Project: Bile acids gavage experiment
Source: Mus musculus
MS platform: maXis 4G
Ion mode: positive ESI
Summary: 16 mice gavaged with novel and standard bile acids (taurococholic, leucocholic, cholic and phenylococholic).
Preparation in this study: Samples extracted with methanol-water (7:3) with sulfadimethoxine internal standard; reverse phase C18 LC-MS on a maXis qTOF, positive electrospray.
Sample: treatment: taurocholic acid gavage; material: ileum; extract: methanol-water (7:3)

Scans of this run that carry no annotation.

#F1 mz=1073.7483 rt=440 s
550.3856 100
546.3513 55
524.3689 40
551.3887 25
548.2927 20
1073.7582 19
547.3569 17
525.3755 12
104.1107 7
549.2964 4

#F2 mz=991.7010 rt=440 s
524.3665 100
466.3248 66
525.3723 32
546.3480 25
467.3290 16
468.3413 14
184.0732 13
341.3023 11
104.1112 10
526.3174 8

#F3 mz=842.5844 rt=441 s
546.3503 100
487.2781 43
104.1113 36
547.3570 24
488.2874 7
548.2918 6
572.3729 6
546.2870 5
526.2941 5
489.2951 5

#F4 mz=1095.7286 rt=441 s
572.3665 100
550.3842 76
546.3524 46
573.3680 32
104.1123 18
551.3887 11
524.3675 10
570.2697 9
574.3901 9
547.3543 8

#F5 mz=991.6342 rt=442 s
524.3679 100
466.3260 84
525.3724 28
467.3303 23
546.3502 17
526.3073 9
341.3032 8
468.3405 8
184.0749 7
526.3710 6

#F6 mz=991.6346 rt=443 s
466.3275 100
524.3687 92
525.3726 29
467.3318 24
526.3083 17
546.3524 16
104.1111 11
468.3381 11
341.3014 10
526.3730 7

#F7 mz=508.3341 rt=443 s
184.0750 100
104.1100 57
367.3222 20
125.0032 20
155.0157 16
368.3283 13
337.2755 11
339.2890 10
341.3001 7
195.0048 7

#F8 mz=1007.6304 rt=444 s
524.3678 100
482.3225 95
341.3022 56
546.3519 31
525.3793 26
464.3147 26
572.3652 22
104.1093 19
483.3243 16
526.3187 15

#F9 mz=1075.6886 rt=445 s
550.3829 100
548.2951 62
546.3528 34
551.3887 24
547.3547 19
524.3668 19
549.2918 15
550.3069 10
548.3627 10
552.3963 10

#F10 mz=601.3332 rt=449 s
341.3028 100
184.0744 45
155.0121 20
98.9892 15
342.3019 15
104.1077 8
317.0639 8
417.3394 7
95.0907 6
211.1393 6

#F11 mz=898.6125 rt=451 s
546.3524 100
548.2909 30
547.3470 26
104.1095 22
487.2820 10
549.2990 8
488.2510 8
485.2547 6
447.2439 6
341.3148 6

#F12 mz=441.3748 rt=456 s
136.0786 100
313.2722 36
182.0826 27
165.0571 27
441.3760 23
113.0026 19
158.0942 19
169.0280 18
119.0519 18
175.1219 16
